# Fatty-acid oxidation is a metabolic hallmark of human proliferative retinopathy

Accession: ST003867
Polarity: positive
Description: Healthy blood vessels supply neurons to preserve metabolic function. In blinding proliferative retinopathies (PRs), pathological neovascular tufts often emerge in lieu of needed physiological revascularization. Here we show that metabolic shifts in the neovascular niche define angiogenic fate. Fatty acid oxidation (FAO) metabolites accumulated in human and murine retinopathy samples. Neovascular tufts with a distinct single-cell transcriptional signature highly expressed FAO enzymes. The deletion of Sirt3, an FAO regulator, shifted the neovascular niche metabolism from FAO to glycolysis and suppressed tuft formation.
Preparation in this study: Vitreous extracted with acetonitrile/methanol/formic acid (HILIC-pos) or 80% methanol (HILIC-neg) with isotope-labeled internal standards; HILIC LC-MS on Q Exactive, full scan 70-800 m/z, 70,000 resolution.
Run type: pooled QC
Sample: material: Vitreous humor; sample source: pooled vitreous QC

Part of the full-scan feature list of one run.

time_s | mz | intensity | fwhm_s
22 | 116.107 | 5.4e5 | 2
22 | 144.139 | 2.0e5 | 3
22 | 240.181 | 9.8e4 | 2
22 | 436.343 | 1.8e5 | 4
22 | 462.148 | 1.1e5 | 8
22 | 273.254 | 9.3e4 | 16
23 | 144.982 | 4.5e5 | 5
23 | 146.981 | 1.9e5 | 5
24 | 184.986 | 1.3e5 | 12
24 | 304.176 | 1.1e5 | 59
24 | 200.184 | 9.2e4 | 41
24 | 135.102 | 8.0e5 | 16
24 | 130.087 | 2.1e5 | 32
24 | 173.081 | 2.1e5 | 5
24 | 89.071 | 1.9e5 | 43
24 | 120.056 | 1.4e5 | 15
25 | 114.092 | 1.7e6 | 11
25 | 142.123 | 2.1e5 | 36
25 | 182.986 | 1.3e5 | 19
26 | 167.013 | 1.5e5 | 7
26 | 125.987 | 1.8e5 | 8
26 | 234.134 | 1.2e5 | 63
26 | 107.967 | 1.0e5 | 11
28 | 85.076 | 1.3e5 | 3
31 | 183.079 | 9.3e4 | 41
33 | 85.076 | 2.2e5 | 2
35 | 114.092 | 1.4e6 | 5
39 | 123.080 | 1.5e5 | 4
40 | 85.076 | 2.4e5 | 3
41 | 124.087 | 1.5e6 | 15
43 | 74.097 | 1.5e6 | 3
43 | 110.072 | 2.7e5 | 4
44 | 114.092 | 1.3e6 | 14
44 | 123.079 | 3.9e5 | 7
47 | 74.097 | 1.5e6 | 10
47 | 85.076 | 4.5e5 | 3
48 | 239.090 | 8.6e4 | 32
52 | 149.024 | 8.0e5 | 17
53 | 182.962 | 1.8e5 | 64
54 | 200.973 | 1.2e5 | 61
